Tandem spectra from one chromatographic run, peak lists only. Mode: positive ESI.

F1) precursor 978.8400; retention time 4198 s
Dominant, >70%: 961.9202
Minor, 10-30%: 649.5980, 650.6598, 655.6705, 656.6840, 657.6976, 681.6567, 943.7968, 960.9723
Trace, <10%: 600.7853, 601.7388, 628.6986, 629.6077, 630.6875, 631.7377, 632.6187, 633.7717, 651.7478, 654.6833, 673.6883, 674.6538, 675.6387, 676.6379, 679.6575, 680.6887, 694.6036, 695.5220

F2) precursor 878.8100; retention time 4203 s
Dominant, >70%: 621.5250, 622.5793
Major, 30-70%: 573.4752, 574.6041, 577.5314, 578.5171, 861.8444
Minor, 10-30%: 579.5935, 597.5750, 604.6434, 605.5955, 606.5504, 607.5967
Trace, <10%: 327.2180, 551.4775, 552.6097, 575.5609, 576.4921, 580.6786, 599.5554, 600.5610, 860.8503

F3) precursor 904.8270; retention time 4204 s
Dominant, >70%: 904.8206
Minor, 10-30%: 599.5840, 600.5726, 621.5635, 647.5847, 648.5978
Trace, <10%: 327.2812, 573.6153, 577.6244, 578.6022, 619.5719, 620.5829, 622.5726, 623.5646, 625.5916, 626.6464, 649.5741, 650.6405, 887.9873

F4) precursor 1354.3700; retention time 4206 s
Dominant, >70%: 341.1072, 356.9958, 431.2065
Major, 30-70%: 342.0497, 503.1384
Minor, 10-30%: 281.1127, 283.1885, 324.9600, 344.1101, 505.0943, 1321.5101, 1336.3540
Trace, <10%: 1296.4773

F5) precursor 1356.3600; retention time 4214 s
Dominant, >70%: 357.0893
Major, 30-70%: 1100.5441
Minor, 10-30%: 429.0517, 429.9543, 499.7416, 507.1890, 581.0950, 1293.2362
Trace, <10%: 354.9808, 358.1508, 580.1527

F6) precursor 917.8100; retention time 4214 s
Dominant, >70%: 618.6034
Major, 30-70%: 602.6832, 617.5894, 620.6288, 882.8973, 900.8052
Minor, 10-30%: 601.6160, 603.7123, 604.7539, 619.6139, 899.3988
Trace, <10%: 493.5556, 575.5715, 577.5840, 578.6513, 589.6473, 600.6742, 616.6064, 660.6705, 661.6259, 859.1414, 872.8572

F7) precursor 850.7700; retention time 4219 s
Dominant, >70%: 576.5617, 577.5414
Major, 30-70%: 551.5565, 552.5623, 553.5450
Minor, 10-30%: 550.5710, 575.5717, 578.5283, 579.5471, 833.8198
Trace, <10%: 549.5400, 604.5631, 605.5673

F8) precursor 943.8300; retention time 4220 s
Dominant, >70%: 925.9866
Major, 30-70%: 577.5768, 687.6675, 884.6558, 926.9388
Minor, 10-30%: 350.3431, 525.8364, 575.5917, 576.5323, 578.6852, 602.6997, 604.6378, 615.8679, 616.7709, 618.7332, 619.6221, 642.5398, 645.7773, 660.8162, 663.6843, 668.6903, 673.7424, 675.7063, 880.5845, 883.6851, 899.8229, 902.1926, 907.5939

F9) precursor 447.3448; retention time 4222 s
Dominant, >70%: 289.0580
Major, 30-70%: 141.0089, 307.1288
Minor, 10-30%: 85.1023, 99.0928
Trace, <10%: 148.9904, 431.0433

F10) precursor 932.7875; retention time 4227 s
Dominant, >70%: 617.5962, 650.6581, 652.5729
Major, 30-70%: 619.6948, 622.5812, 624.6005, 633.6318, 649.6360, 651.7234, 897.7571, 915.8999
Minor, 10-30%: 601.5638, 615.5577, 621.6334, 623.6541, 625.6469, 626.5677, 631.6851, 635.6609, 659.6298, 879.9347, 887.8599, 914.8086
Trace, <10%: 602.5336, 628.5634, 630.6538, 648.6847, 676.6062

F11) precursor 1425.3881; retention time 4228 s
Dominant, >70%: 355.1687, 429.0944, 430.2081, 431.0674, 503.2231
Major, 30-70%: 341.1290, 342.0129, 942.6875, 1178.2969, 1393.4036, 1408.0454
Minor, 10-30%: 325.0947, 343.1182, 356.3957, 417.2675, 1209.3539, 1252.5441, 1352.2965, 1363.1807
Trace, <10%: 504.4610, 1064.2152, 1170.3108, 1366.2571

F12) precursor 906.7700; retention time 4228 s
Dominant, >70%: 906.7689
Major, 30-70%: 623.6248, 625.5890
Minor, 10-30%: 624.5995, 626.5720
Trace, <10%: 599.6235, 601.6362, 603.6600, 621.6187, 622.6703, 649.6034, 650.5793

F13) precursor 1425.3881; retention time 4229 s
Dominant, >70%: 429.0234
Major, 30-70%: 503.0859
Minor, 10-30%: 341.0558, 355.1500, 356.1088, 369.1942, 415.0454, 430.1912, 890.2742, 1392.5293
Trace, <10%: 325.8879, 342.1644, 416.1012, 649.5712, 842.9659, 947.2493, 1107.9156, 1391.2972, 1407.2903

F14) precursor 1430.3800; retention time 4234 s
Dominant, >70%: 343.7319, 429.0551, 576.7990
Major, 30-70%: 346.0405, 356.1781, 417.4326, 431.1491, 432.1713, 504.1101, 921.8776, 1119.8427, 1384.5154
Minor, 10-30%: 324.9734, 430.1400

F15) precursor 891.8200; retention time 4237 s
Dominant, >70%: 591.6044, 592.5762, 874.9066
Major, 30-70%: 553.5739, 571.5531, 590.6099, 603.6398, 604.6068, 605.6230
Minor, 10-30%: 289.2415, 535.6045, 551.5314, 561.5580, 577.6232, 578.5892, 579.6035, 589.5135, 593.5764, 594.6099, 597.6262, 602.6089, 606.6262, 609.6871, 617.6141, 618.6542, 635.5974, 856.8065, 873.8732

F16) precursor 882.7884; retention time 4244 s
Dominant, >70%: 882.7756
Major, 30-70%: 599.5579
Minor, 10-30%: 600.5332, 625.5388, 626.5677
Trace, <10%: 561.5239, 577.5360, 578.5511, 597.5961, 598.6560, 601.5234, 603.6034, 604.5669, 864.8729, 865.8135

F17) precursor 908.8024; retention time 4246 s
Dominant, >70%: 604.5380, 626.5210
Major, 30-70%: 184.0728, 311.2359, 603.5311, 625.5129
Minor, 10-30%: 109.1016, 280.7057, 293.2247, 312.2405, 312.8907, 517.7791, 579.5334, 580.5411, 617.8082, 793.7729
Trace, <10%: 151.8450, 333.8166, 504.2725

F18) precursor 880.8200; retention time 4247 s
Dominant, >70%: 579.6104, 580.5830
Major, 30-70%: 578.5963, 581.6123, 599.6005, 605.6505, 606.6334, 607.6106, 863.9014
Minor, 10-30%: 598.5609, 604.5931, 625.6299
Trace, <10%: 577.5940, 597.5417, 600.5739, 603.6638, 623.6003, 624.6134, 862.2668, 863.1625

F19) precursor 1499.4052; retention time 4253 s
Dominant, >70%: 355.0682, 429.1494
Major, 30-70%: 341.0576, 431.1902
Minor, 10-30%: 327.0381, 341.9087, 356.0742, 357.0458, 415.0109, 504.1653
Trace, <10%: 504.7721, 505.7231, 578.1846, 727.1586

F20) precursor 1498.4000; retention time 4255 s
Dominant, >70%: 429.1389
Major, 30-70%: 355.1988, 503.1075
Minor, 10-30%: 341.0356, 415.0638
Trace, <10%: 325.0410, 327.1829, 358.0414, 369.1509, 909.9011, 1462.0253, 1465.4207

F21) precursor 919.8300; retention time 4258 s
Dominant, >70%: 619.5811, 620.5807
Major, 30-70%: 604.6069, 884.8878, 902.8715
Minor, 10-30%: 602.6027, 603.6735, 617.5895, 618.6149, 621.6045, 625.4768, 637.8046, 663.5969, 901.9318
Trace, <10%: 477.4818, 494.5886, 571.6873, 589.1135, 601.7612, 605.5981, 616.1857, 648.3806, 763.6801, 793.6134, 861.2289, 874.7399, 878.0648, 883.9108

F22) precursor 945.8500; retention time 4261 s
Dominant, >70%: 928.0155
Major, 30-70%: 601.5909, 603.7126, 604.7065, 618.5365, 689.6300, 900.8878, 910.9291, 928.9076
Minor, 10-30%: 350.3663, 368.3734, 507.2204, 577.6682, 578.6578, 579.6078, 606.5526, 617.5579, 645.8087, 646.6442, 662.4941, 663.5875, 813.8102, 857.8844
Trace, <10%: 313.2878, 619.2639, 789.8752, 871.7887, 886.8501

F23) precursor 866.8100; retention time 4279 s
Dominant, >70%: 579.5909, 592.6333, 593.5807
Major, 30-70%: 565.5790, 566.5856, 567.5903, 578.5875
Minor, 10-30%: 551.6216, 564.6030, 577.5999, 591.6060, 607.5950, 849.8723
Trace, <10%: 552.5720, 553.5644, 563.7258, 580.5974, 581.6073, 606.6050

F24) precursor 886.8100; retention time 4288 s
Dominant, >70%: 869.8346
Major, 30-70%: 587.5697
Minor, 10-30%: 564.6286, 565.5835, 589.5724, 601.5331, 602.5491, 603.5524, 604.6191, 868.8901
Trace, <10%: 537.5904, 538.6053, 539.4940, 563.6356, 612.6224, 628.6288, 629.7037, 630.5953, 870.4998

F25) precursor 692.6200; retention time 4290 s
Dominant, >70%: 370.3709
Major, 30-70%: 371.4515, 675.6923
Minor, 10-30%: 674.7610
Trace, <10%: 632.6746, 657.7585

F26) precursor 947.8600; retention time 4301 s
Dominant, >70%: 929.8921
Major, 30-70%: 606.7528, 615.6293, 632.6541, 930.8889
Minor, 10-30%: 293.2408, 350.3474, 535.3745, 580.6985, 591.7932, 593.8085, 602.6221, 603.6687, 619.6743, 631.0186, 641.7438, 647.0350, 662.6448, 663.5858, 690.7670, 691.5944, 739.8567, 831.9589, 859.8002, 902.8259, 911.8718, 913.1160, 932.0078

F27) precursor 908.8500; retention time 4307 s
Dominant, >70%: 606.6108, 607.6118, 608.6018
Major, 30-70%: 605.6135, 609.5896, 627.5717
Minor, 10-30%: 604.5997, 625.5654, 891.8553
Trace, <10%: 578.6846, 579.5424, 580.6332, 603.5519, 610.5959, 634.6737, 635.6390, 890.8206

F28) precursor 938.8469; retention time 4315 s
Dominant, >70%: 921.8276
Major, 30-70%: 623.5988, 920.9709
Minor, 10-30%: 565.5648, 603.6129, 605.5630, 618.5957, 619.6505, 621.5941, 622.6399, 625.5953, 626.5510, 627.6367, 628.5023, 636.5846, 637.6661, 653.5121, 654.6367, 655.6580, 656.6326, 903.8909, 920.3568
Trace, <10%: 593.5670, 604.5981, 635.6528, 638.8002, 657.7462, 875.4808

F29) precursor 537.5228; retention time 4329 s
Dominant, >70%: 281.2245, 520.2233
Major, 30-70%: 297.2433, 504.1371, 519.6065, 537.5258
Minor, 10-30%: 140.9905, 155.0858, 225.1952, 239.1832, 263.2736, 282.0536, 521.1707
Trace, <10%: 99.0123, 113.1339, 127.1453, 137.1038, 183.1401, 257.2463, 479.4136, 505.1014

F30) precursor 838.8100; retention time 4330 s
Dominant, >70%: 565.6318, 821.7953
Major, 30-70%: 537.5340, 538.5718, 539.5504, 564.6498, 779.7611
Minor, 10-30%: 551.5784, 563.7151, 579.5980, 653.6284, 791.6627, 820.8293
Trace, <10%: 552.5345, 553.6395, 566.7551, 578.5762, 775.5543, 778.7050, 780.6968, 819.8987

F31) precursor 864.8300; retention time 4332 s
Dominant, >70%: 563.7054
Major, 30-70%: 537.6161, 564.6030, 565.5427, 577.5648, 591.6377, 847.8826
Minor, 10-30%: 563.0802, 567.7598, 590.7284
Trace, <10%: 538.4857, 551.5846, 566.5253, 578.5410, 579.6255, 589.8171, 593.5961, 604.6674, 605.6370, 846.8375

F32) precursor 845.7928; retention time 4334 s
Dominant, >70%: 563.6166, 589.6006
Minor, 10-30%: 577.5633
Trace, <10%: 184.0275, 321.2815, 603.5569, 827.8163

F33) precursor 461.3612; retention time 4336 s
Dominant, >70%: 289.1039, 303.1309
Major, 30-70%: 141.0599, 155.0676, 307.1917
Minor, 10-30%: 99.0893, 321.1851, 443.3539
Trace, <10%: 83.0959, 113.1229, 148.9612

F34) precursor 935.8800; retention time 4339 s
Dominant, >70%: 633.6530, 634.6517, 635.7335, 636.6530, 918.9904
Major, 30-70%: 605.6351, 606.6205, 607.6110, 608.5964
Minor, 10-30%: 579.6793, 604.6069, 632.6675, 661.6449, 662.6542
Trace, <10%: 578.5849, 580.6594, 631.6830, 660.6627, 917.9121

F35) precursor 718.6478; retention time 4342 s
Dominant, >70%: 184.0727
Trace, <10%: 114.0702, 120.0400, 173.1183, 214.0501, 262.7201, 434.7864, 455.2564

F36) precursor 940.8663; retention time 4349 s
Dominant, >70%: 923.0446, 923.9839
Minor, 10-30%: 600.8292, 627.6665, 628.7496, 629.7002, 641.7043, 655.7758, 656.6791, 657.6995, 658.7716
Trace, <10%: 563.6996, 591.7820, 594.8660, 607.5146, 612.6976, 619.7340, 636.7152, 639.6951, 653.5544, 654.7227, 684.5841, 698.6377, 852.9346, 856.0337, 881.7621, 883.8539, 905.7472

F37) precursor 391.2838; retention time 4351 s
Dominant, >70%: 149.0078, 279.1732
Major, 30-70%: 113.0973
Minor, 10-30%: 167.0090, 261.0372
Trace, <10%: 373.3377

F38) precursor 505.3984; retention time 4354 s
Dominant, >70%: 487.4885
Minor, 10-30%: 445.4897, 459.2785, 460.4309, 488.3901
Trace, <10%: 123.0473, 175.1332, 179.1988, 197.1017, 259.2380, 281.0707, 282.0058, 283.0295, 351.3257, 375.3335, 406.4063, 417.3228, 424.3746, 431.4007, 442.3879, 446.4251, 447.3383, 448.4981, 461.4727, 470.3863, 486.5630, 489.4404, 496.9396

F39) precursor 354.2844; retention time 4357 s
Dominant, >70%: 103.0511
Major, 30-70%: 175.0052, 337.2067
Trace, <10%: 336.3775

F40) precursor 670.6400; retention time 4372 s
Dominant, >70%: 652.5921
Major, 30-70%: 370.4137, 653.6571
Minor, 10-30%: 369.3488, 371.4483, 589.4921, 607.4216, 610.5673, 612.5388, 613.5096, 625.6465, 635.5818
Trace, <10%: 267.2168, 321.3175, 384.3626, 397.4290, 414.3264, 418.2861, 425.2823, 456.3658, 467.3381, 517.4367, 555.4943, 571.7800, 583.7365, 594.3330, 624.7886, 654.4421

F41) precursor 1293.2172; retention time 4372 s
Dominant, >70%: 1293.2361
Major, 30-70%: 1275.3662
Minor, 10-30%: 1041.7076, 1274.5422
Trace, <10%: 279.2018, 387.2488, 406.3156, 642.2814, 839.8191, 859.9254, 960.8983, 1082.0225, 1097.9069, 1109.4906, 1112.0601, 1120.2966, 1145.0620, 1193.2156, 1194.5947, 1195.9615, 1205.2959, 1233.6013, 1247.4862, 1248.7688, 1249.6200, 1257.3989, 1258.5879, 1276.2837

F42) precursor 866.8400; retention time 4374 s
Dominant, >70%: 610.7440
Major, 30-70%: 262.2740, 565.6677, 593.6194, 848.8499, 849.8240
Minor, 10-30%: 264.3110, 537.6085, 551.5709, 566.5866, 577.5427, 579.7637, 592.6788, 612.7247, 769.7385, 806.9714, 807.7418, 831.2406
Trace, <10%: 184.0966, 535.7363, 564.6077, 581.6586, 591.9420, 597.7041, 607.8389, 635.4725, 785.6998, 808.8284

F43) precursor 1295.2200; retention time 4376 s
Dominant, >70%: 1277.4901
Major, 30-70%: 1043.0883, 1232.4681, 1235.4911, 1278.3997
Minor, 10-30%: 362.2738, 564.5920, 746.7034, 793.8274, 897.0522, 999.8430, 1012.0627, 1013.9009, 1041.9323, 1058.7906, 1084.1434, 1172.0836, 1204.3920, 1233.4382, 1246.9600, 1250.4152, 1251.3542, 1252.5322, 1260.4061, 1266.3719
Trace, <10%: 1137.0524, 1181.9363, 1231.4324

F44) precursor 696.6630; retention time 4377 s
Dominant, >70%: 678.8071
Major, 30-70%: 311.3863, 679.6406
Minor, 10-30%: 369.4245, 580.3542, 615.5376, 633.6151, 636.4977, 640.7202, 641.8123, 651.6133, 678.0224
Trace, <10%: 295.2506, 309.2753, 363.2976, 373.2443, 378.2703, 400.3730, 533.5612, 551.6395, 584.3473, 597.4377, 614.4999, 620.6541, 622.6646, 627.0308, 661.8725, 666.4995

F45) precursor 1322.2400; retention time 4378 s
Dominant, >70%: 1322.2356
Major, 30-70%: 1304.3693
Minor, 10-30%: 1234.5560, 1262.5343, 1286.4097, 1303.5609
Trace, <10%: 357.3394, 535.2412, 699.7974, 850.9598, 1050.2936, 1092.5560, 1102.3252, 1138.9990, 1145.2418, 1177.6858, 1189.2217, 1189.9922, 1225.2299, 1230.3539, 1252.5909, 1259.3977, 1264.1987, 1268.5697, 1287.7177, 1300.1198, 1305.4738, 1306.0835

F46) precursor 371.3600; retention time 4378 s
Dominant, >70%: 328.9944
Major, 30-70%: 234.2030, 244.2123, 245.2261, 258.2110, 259.1952, 260.2227
Minor, 10-30%: 135.1382, 136.0656, 147.0475, 148.0608, 149.0528, 161.1092, 162.0940, 176.1686, 190.1537, 195.0066, 204.1368, 216.1682, 230.1368, 235.1860, 243.1891, 261.2368, 274.2462, 275.2648, 288.3354, 289.2800, 353.0598

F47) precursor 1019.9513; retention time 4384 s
Dominant, >70%: 369.3488, 1002.1310
Major, 30-70%: 651.6907, 689.7788, 737.8579, 1003.0129
Minor, 10-30%: 623.7020, 635.6917, 649.7236, 653.6660, 697.8145, 717.7153, 731.9100, 735.7880, 745.8376, 757.8439
Trace, <10%: 363.3496, 625.6207, 637.8240, 663.8449, 691.7811, 703.8190, 704.9344, 712.7256, 736.7762, 738.8258, 811.8544, 983.8773

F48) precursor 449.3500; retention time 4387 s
Dominant, >70%: 141.0680, 290.1633, 291.1530
Major, 30-70%: 142.1078, 289.1109, 431.4098
Minor, 10-30%: 85.1221, 143.0977, 308.1648, 309.1688
Trace, <10%: 148.9366, 307.1956, 389.3723, 391.4254, 403.4349, 413.4001, 430.3931, 432.3632, 433.0846

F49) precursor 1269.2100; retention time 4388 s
Dominant, >70%: 1251.3204
Minor, 10-30%: 771.7327, 1016.3846, 1120.9873, 1134.1571, 1188.3463, 1206.3826, 1209.1143, 1223.0685, 1224.4619, 1252.3105
Trace, <10%: 357.3906, 658.8018, 667.5935, 712.5260, 745.6960, 895.9171, 898.4509, 983.2612, 1012.9626, 1035.1317, 1058.3361, 1150.7494, 1151.5431, 1168.6814, 1192.3412, 1207.9324, 1225.4509

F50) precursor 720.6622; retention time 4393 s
Dominant, >70%: 183.9673, 702.6404, 703.8434
Major, 30-70%: 369.3387
Minor, 10-30%: 657.6499, 660.5691, 664.5591, 675.7371, 684.5779, 685.8055
Trace, <10%: 184.9573, 241.8712, 283.2764, 491.3631, 533.4590, 575.4562, 579.5853, 590.5828, 603.5481, 605.6001, 613.5579, 632.6179, 646.5529, 661.5646, 662.5956, 663.6176, 677.7554, 678.7261

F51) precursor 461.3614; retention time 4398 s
Dominant, >70%: 289.0599, 303.1264
Major, 30-70%: 99.0655, 141.0483, 155.0270, 307.1245, 321.0995
Minor, 10-30%: 85.0703, 148.9518, 443.3379
Trace, <10%: 113.1447, 405.2603

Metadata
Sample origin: Mus musculus
MS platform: LTQ Orbitrap Velos
Preparation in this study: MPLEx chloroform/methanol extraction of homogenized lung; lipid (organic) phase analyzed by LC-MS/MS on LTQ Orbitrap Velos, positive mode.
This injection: time: 4 days; method: lipidomics LC-MS/MS positive mode, LTQ Orbitrap Velos; material: lung
Title: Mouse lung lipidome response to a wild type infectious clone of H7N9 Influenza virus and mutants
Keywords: omics, lipidomics, H7N9
